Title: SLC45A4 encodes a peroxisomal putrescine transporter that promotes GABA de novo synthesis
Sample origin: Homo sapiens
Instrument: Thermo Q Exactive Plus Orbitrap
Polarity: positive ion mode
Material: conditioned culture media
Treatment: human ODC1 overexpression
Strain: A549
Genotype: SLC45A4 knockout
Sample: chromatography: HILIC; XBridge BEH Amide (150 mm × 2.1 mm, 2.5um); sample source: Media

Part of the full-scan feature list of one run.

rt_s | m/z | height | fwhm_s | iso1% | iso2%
115 | 251.185 | 4.4e5 | 230 | - | -
115 | 244.094 | 3.9e5 | 20 | - | -
115 | 117.103 | 3.0e5 | 14 | - | -
116 | 193.144 | 6.4e5 | 19 | 9 | -
116 | 225.052 | 3.9e5 | 18 | 12 | -
117 | 554.906 | 1.2e7 | 2 | - | -
117 | 571.932 | 6.7e6 | 2 | - | -
117 | 537.879 | 3.8e6 | 2 | - | -
117 | 378.249 | 3.2e6 | 96 | - | -
117 | 361.222 | 2.2e6 | 96 | 20 | 3
117 | 242.079 | 4.9e5 | 19 | - | -
117 | 343.154 | 4.8e5 | 104 | - | -
117 | 208.170 | 4.7e5 | 20 | - | -
117 | 277.128 | 4.6e5 | 96 | 15 | -
117 | 227.068 | 3.1e5 | 17 | 12 | -
117 | 383.204 | 9.1e5 | 90 | 21 | -
117 | 114.092 | 6.7e5 | 12 | 7 | -
117 | 360.180 | 6.0e5 | 98 | 24 | -
118 | 203.068 | 4.0e5 | 4 | - | -
119 | 244.263 | 3.4e5 | 4 | 16 | -
119 | 263.160 | 3.3e5 | 5 | - | -
119 | 298.097 | 1.0e6 | 4 | 12 | -
119 | 310.201 | 6.4e5 | 5 | 31 | -
119 | 496.340 | 5.4e5 | 4 | 28 | -
119 | 272.258 | 3.8e5 | 4 | 17 | -
119 | 524.371 | 3.7e5 | 4 | 28 | -
119 | 205.147 | 3.0e5 | 4 | - | -
119 | 309.127 | 1.1e7 | 5 | 16 | 4
119 | 169.134 | 2.3e6 | 4 | 10 | -
119 | 130.159 | 1.0e6 | 4 | 9 | -
119 | 291.116 | 3.4e5 | 4 | 15 | -
120 | 123.055 | 1.1e6 | 4 | 6 | -
120 | 367.180 | 5.2e5 | 4 | 16 | -
120 | 195.123 | 3.3e6 | 14 | 8 | -
120 | 300.202 | 1.7e6 | 5 | 13 | -
120 | 239.149 | 1.5e6 | 5 | 10 | -
120 | 344.228 | 1.4e6 | 5 | 15 | -
120 | 256.175 | 1.4e6 | 5 | 10 | -
120 | 331.109 | 8.0e5 | 4 | 14 | -
120 | 212.149 | 6.0e5 | 13 | 8 | -
120 | 564.359 | 5.5e5 | 5 | 26 | -
120 | 608.385 | 4.4e5 | 4 | 28 | -
120 | 283.175 | 3.2e5 | 5 | - | -
120 | 516.302 | 3.1e5 | 4 | 28 | -
120 | 388.254 | 1.0e6 | 5 | 17 | -
120 | 432.280 | 9.3e5 | 4 | 21 | -
120 | 476.307 | 8.1e5 | 5 | 24 | -
120 | 520.333 | 6.5e5 | 5 | 27 | -
120 | 217.104 | 5.5e5 | 14 | - | -
120 | 604.354 | 3.4e5 | 5 | 30 | -
120 | 560.328 | 3.4e5 | 4 | - | -
121 | 554.906 | 9.4e6 | 1 | - | -
121 | 124.087 | 3.9e5 | 24 | - | -
122 | 202.180 | 8.4e5 | 5 | 12 | -
123 | 554.906 | 8.9e6 | 2 | 20 | 5
123 | 571.932 | 6.4e6 | 1 | 19 | 4
123 | 537.878 | 2.7e6 | 1 | 17 | -
123 | 578.905 | 2.1e6 | 1 | 22 | -
123 | 552.910 | 1.7e6 | 2 | 16 | -
123 | 569.937 | 1.2e6 | 1 | - | -
123 | 597.912 | 8.0e5 | 1 | 20 | -
123 | 614.938 | 6.1e5 | 2 | - | -
123 | 535.883 | 4.7e5 | 2 | - | -
123 | 576.910 | 4.2e5 | 2 | - | -
123 | 595.934 | 3.5e5 | 2 | - | -
124 | 173.078 | 5.2e5 | 65 | - | -
125 | 595.933 | 3.4e5 | 1 | - | -
125 | 537.878 | 3.1e6 | 1 | - | -
125 | 578.905 | 2.4e6 | 1 | 22 | -
125 | 535.883 | 5.3e5 | 1 | - | -
125 | 576.910 | 4.3e5 | 1 | - | -
126 | 202.994 | 3.3e5 | 115 | - | -
127 | 552.910 | 1.7e6 | 5 | 16 | -
127 | 597.912 | 7.2e5 | 5 | - | -
127 | 538.881 | 4.5e5 | 5 | - | -
129 | 614.938 | 7.3e5 | 5 | 23 | -
129 | 556.910 | 3.8e5 | 5 | - | -
137 | 554.906 | 8.7e6 | 9 | 20 | -
137 | 571.932 | 6.9e6 | 9 | 21 | 5
137 | 569.937 | 1.3e6 | 9 | 17 | -
140 | 152.071 | 3.3e5 | 10 | 10 | -
140 | 170.081 | 6.4e6 | 9 | 9 | -
142 | 554.906 | 1.1e7 | 2 | 19 | 4
142 | 571.932 | 8.6e6 | 2 | 19 | 5
142 | 537.878 | 3.1e6 | 2 | 19 | 4
142 | 578.906 | 2.3e6 | 2 | 21 | -
142 | 552.910 | 2.0e6 | 2 | 16 | -
142 | 569.937 | 1.6e6 | 2 | 17 | -
142 | 597.912 | 7.2e5 | 2 | 29 | -
142 | 614.939 | 7.1e5 | 1 | 26 | -
142 | 535.883 | 5.8e5 | 2 | - | -
142 | 576.910 | 3.9e5 | 2 | - | -
142 | 595.934 | 3.5e5 | 2 | - | -
142 | 588.959 | 3.3e5 | 2 | 26 | -
142 | 619.882 | 3.2e5 | 2 | - | -
148 | 554.906 | 1.3e7 | 3 | 19 | 5
148 | 571.932 | 1.0e7 | 3 | 20 | 4
148 | 537.878 | 3.8e6 | 3 | 18 | 5
148 | 578.905 | 2.9e6 | 3 | 21 | 5
148 | 552.910 | 2.6e6 | 3 | 18 | -
